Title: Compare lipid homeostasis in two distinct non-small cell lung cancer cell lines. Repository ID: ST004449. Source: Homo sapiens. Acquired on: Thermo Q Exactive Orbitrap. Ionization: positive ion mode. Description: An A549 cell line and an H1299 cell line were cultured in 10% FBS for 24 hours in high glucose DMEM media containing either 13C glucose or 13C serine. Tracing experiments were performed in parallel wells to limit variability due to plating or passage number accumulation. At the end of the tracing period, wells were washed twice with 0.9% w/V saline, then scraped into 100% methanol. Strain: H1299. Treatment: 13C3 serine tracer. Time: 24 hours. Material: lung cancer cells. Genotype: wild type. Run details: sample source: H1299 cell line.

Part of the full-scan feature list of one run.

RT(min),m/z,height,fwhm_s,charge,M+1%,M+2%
14.35,666.639,2.6e5,6,-,-,-
14.35,717.638,2.5e5,12,-,-,-
14.35,672.431,2.2e5,6,2,99,-
14.35,868.557,2.0e5,16,-,-,-
14.35,1560.189,2.0e5,9,-,-,-
14.35,692.522,1.7e5,3,-,-,-
14.35,1678.272,1.4e5,7,-,-,-
14.36,828.692,5.7e5,6,1,61,-
14.36,761.654,4.4e5,7,1,58,-
14.36,648.629,4.3e5,6,-,-,-
14.36,660.547,3.8e5,5,-,-,-
14.36,681.436,3.5e5,3,2,68,-
14.36,650.635,3.4e5,7,-,-,-
14.36,870.636,3.1e5,6,-,-,-
14.36,1361.867,2.1e5,5,-,-,-
14.36,940.954,1.8e5,28,-,-,-
14.37,762.629,4.8e5,7,-,-,-
14.37,852.589,4.2e5,7,-,-,-
14.37,742.575,3.8e5,11,1,40,-
14.37,819.649,2.4e5,10,-,-,-
14.37,791.580,1.7e5,3,-,-,-
14.37,728.604,1.5e5,7,-,-,-
14.38,684.456,2.1e5,7,-,-,-
14.38,837.115,1.8e5,7,-,-,-
14.38,938.664,5.8e5,7,-,-,-
14.38,641.515,4.0e5,6,-,-,-
14.38,1148.804,2.4e5,7,-,-,-
14.38,806.569,2.2e5,14,-,-,-
14.38,871.615,1.9e5,13,-,-,-
14.38,623.504,1.8e5,5,-,-,-
14.39,818.645,8.1e5,8,-,-,-
14.39,689.645,3.6e5,5,1,47,-
14.39,779.659,2.8e5,10,1,69,-
14.39,785.627,2.4e5,9,-,-,-
14.39,853.592,2.2e5,12,-,-,-
14.39,918.617,2.1e5,7,1,55,-
14.39,646.613,1.7e5,5,-,-,-
14.39,580.413,1.7e5,3,-,-,-
14.40,796.665,8.9e5,6,1,65,53
14.40,831.664,2.3e5,7,1,62,-
14.40,766.539,1.6e5,25,-,-,-
14.41,594.517,4.1e5,7,-,-,-
14.41,872.616,3.9e5,5,1,64,51
14.41,663.496,2.5e5,6,-,-,-
14.41,778.692,2.1e5,15,-,-,-
14.41,912.860,1.9e5,23,1,79,-
14.41,811.642,1.8e5,6,-,-,-
14.41,642.603,1.5e5,8,-,-,-
14.42,933.931,3.6e5,23,-,-,-
14.42,894.573,3.1e5,8,1,58,-
14.42,535.367,1.6e5,13,-,-,-
14.42,702.214,1.6e5,10,-,-,-
14.43,781.580,6.7e5,4,-,-,-
14.43,579.535,6.1e5,6,1,42,-
14.43,801.561,3.2e5,6,-,-,-
14.43,820.573,2.5e5,2,-,-,-
14.43,531.463,2.4e5,24,-,-,-
14.43,902.665,1.7e5,15,-,-,-
14.44,773.654,1.1e6,7,1,59,18
14.44,593.514,9.6e5,7,-,-,-
14.44,923.897,7.1e5,27,-,-,-
14.44,778.656,3.9e5,12,-,-,-
14.44,894.620,1.8e5,10,-,-,-
14.44,835.658,1.6e5,10,-,-,-
14.45,918.880,4.1e5,31,-,-,-
14.45,917.877,4.0e5,29,-,-,-
14.45,934.934,3.6e5,16,-,-,-
14.45,936.941,3.6e5,19,-,-,-
14.45,911.856,2.8e5,21,-,-,-
14.45,927.822,2.3e5,35,-,-,-
14.45,683.453,2.2e5,6,2,116,-
14.45,936.646,1.9e5,7,-,-,-
14.45,928.914,1.9e5,20,-,-,-
14.45,1224.936,1.5e5,2,-,-,-
14.45,792.590,1.5e6,6,1,49,-
14.45,634.541,1.4e6,6,1,47,11
14.45,844.584,7.0e5,8,1,51,51
14.45,639.496,2.8e5,5,-,-,-
14.45,915.871,2.1e5,34,-,-,-
14.45,599.504,1.9e5,6,-,-,-
14.46,825.611,1.1e6,10,-,-,-
14.46,919.884,6.3e5,31,-,-,-
14.46,925.904,4.4e5,25,-,-,-
14.46,924.901,4.2e5,20,-,-,-
14.46,617.514,3.2e5,5,1,40,-
14.46,863.782,1.7e5,15,-,-,-
14.46,860.770,1.5e5,48,-,-,-
14.47,888.650,1.3e6,7,1,65,-
14.47,922.894,5.1e5,27,-,-,-
14.47,882.761,4.4e5,14,-,-,-
14.47,726.541,2.6e5,5,-,-,-
14.47,846.704,1.9e5,4,-,-,-
14.48,821.651,3.9e5,7,-,-,-
14.48,577.481,2.5e5,5,-,-,-
14.48,757.596,2.3e5,7,-,-,-
14.49,848.616,8.0e5,5,1,42,-
14.49,853.652,8.0e5,11,1,34,-
14.49,909.849,6.7e5,34,-,-,-
14.49,572.525,6.2e5,6,1,43,-
14.49,879.811,3.8e5,14,-,-,-
14.49,935.938,3.8e5,26,-,-,-
14.49,667.530,2.3e5,5,-,-,-
14.49,518.450,1.6e5,18,-,-,-
14.50,537.488,1.3e6,6,1,35,-
14.50,786.638,5.8e5,11,1,44,-
14.50,834.638,5.6e5,6,1,47,-
14.50,920.887,4.8e5,30,-,-,-
14.50,689.512,3.9e5,6,1,40,-
14.50,954.850,3.7e5,25,-,-,-
14.50,746.711,3.4e5,9,-,-,-
14.50,931.924,2.9e5,18,-,-,-
14.50,926.907,2.8e5,24,1,90,-
14.50,826.614,2.6e5,10,-,-,-
14.50,847.594,1.5e5,3,-,-,-
14.51,807.595,4.9e5,5,1,32,-
14.51,998.749,1.9e5,8,-,-,-
14.51,671.574,1.7e5,16,-,-,-
14.52,517.447,4.7e5,31,-,-,-
14.52,883.765,1.5e5,12,-,-,-
14.52,852.648,1.4e6,12,-,-,-
14.52,666.619,8.1e5,16,-,-,-
14.52,762.601,8.1e5,6,-,-,-
14.52,921.890,7.6e5,25,-,-,-
14.52,745.708,7.1e5,9,-,-,-
14.52,824.555,3.7e5,7,1,50,-
14.52,790.560,2.9e5,13,-,-,-
14.52,916.874,2.8e5,30,-,-,-
14.52,895.623,1.8e5,10,-,-,-
14.52,763.218,1.6e5,4,-,-,-
14.52,930.789,1.5e5,14,-,-,-
14.52,948.736,1.5e5,5,-,-,-
14.53,940.680,8.6e5,7,1,62,21
14.53,768.590,7.2e5,17,1,54,-
14.53,881.757,6.3e5,16,-,-,-
14.53,926.818,3.4e5,32,-,-,-
14.53,938.947,2.7e5,22,-,-,-
14.53,667.660,2.2e5,12,1,51,-
14.53,649.650,1.8e5,12,-,-,-
14.53,914.867,1.8e5,26,-,-,-
14.53,511.398,1.4e5,16,-,-,-
14.54,774.601,3.1e5,9,-,-,-
14.55,706.576,3.9e5,6,1,61,-
14.55,580.413,3.2e5,10,-,-,-
14.55,763.594,2.0e5,3,-,-,-
14.56,912.646,1.3e6,7,1,47,-
14.56,836.655,6.7e5,14,-,-,-
14.56,667.622,5.3e5,16,-,-,-
14.56,769.674,3.5e5,12,1,62,-
14.56,623.619,2.3e5,9,-,-,-
14.56,841.617,2.0e5,3,-,-,-
14.56,860.638,2.0e5,18,-,-,-
14.56,765.617,1.7e5,5,-,-,-
14.56,775.543,1.5e5,7,-,-,-
14.56,603.523,1.5e5,3,-,-,-
14.57,1199.813,7.5e5,6,1,80,43
14.57,844.621,6.0e5,8,-,-,-
14.57,742.684,2.2e5,14,-,-,-
14.57,662.620,1.7e5,33,-,-,-
14.58,1177.831,9.1e5,7,1,77,57
14.58,976.758,5.6e5,7,1,50,-
14.58,602.489,3.3e5,77,-,-,-
14.58,657.603,2.4e5,48,-,-,-
14.58,837.658,4.2e5,14,-,-,-
14.58,665.512,4.0e5,6,1,45,-
14.58,580.915,2.7e5,7,2,80,-
14.58,955.853,2.6e5,27,-,-,-
14.58,782.650,2.5e5,6,1,56,-
14.58,992.762,2.1e5,6,-,-,-
14.58,811.642,1.8e5,6,-,-,-
14.59,643.530,4.4e5,6,1,49,-
14.59,982.718,4.0e5,6,1,71,50
14.59,600.548,1.9e5,6,-,-,-
14.59,1202.824,1.7e5,6,-,-,-
14.60,589.419,3.7e5,8,2,99,-
14.60,771.654,2.7e5,10,-,-,-
14.60,807.666,2.6e5,6,-,-,-
14.61,960.735,1.1e6,6,1,67,51
14.61,910.853,3.4e5,29,-,-,-
14.61,644.598,1.6e5,5,-,-,-
14.61,796.739,1.5e5,12,-,-,-
14.62,664.624,6.6e5,5,1,50,-
14.62,624.501,3.8e5,6,1,55,-
14.62,650.645,3.0e5,4,1,50,-
14.62,932.928,2.9e5,18,-,-,-
14.62,625.519,2.3e5,6,-,-,-
14.62,639.571,1.9e5,9,-,-,-
14.62,958.747,1.7e5,8,-,-,-
14.62,942.725,1.6e5,5,1,64,-
14.63,740.677,1.4e6,11,1,50,-
14.63,1118.794,9.8e5,5,1,68,51
14.63,602.566,8.5e5,5,-,-,-
14.63,632.635,4.4e5,4,1,53,35
14.63,581.514,2.0e5,6,-,-,-
14.64,879.669,5.7e5,19,1,31,-
14.64,770.651,5.7e5,10,-,-,-
14.64,900.649,2.0e5,20,-,-,-
14.64,607.521,1.9e5,5,-,-,-
14.64,639.593,1.7e5,16,-,-,-
14.65,806.648,1.4e6,6,1,53,56
14.65,794.605,1.4e6,10,1,51,-
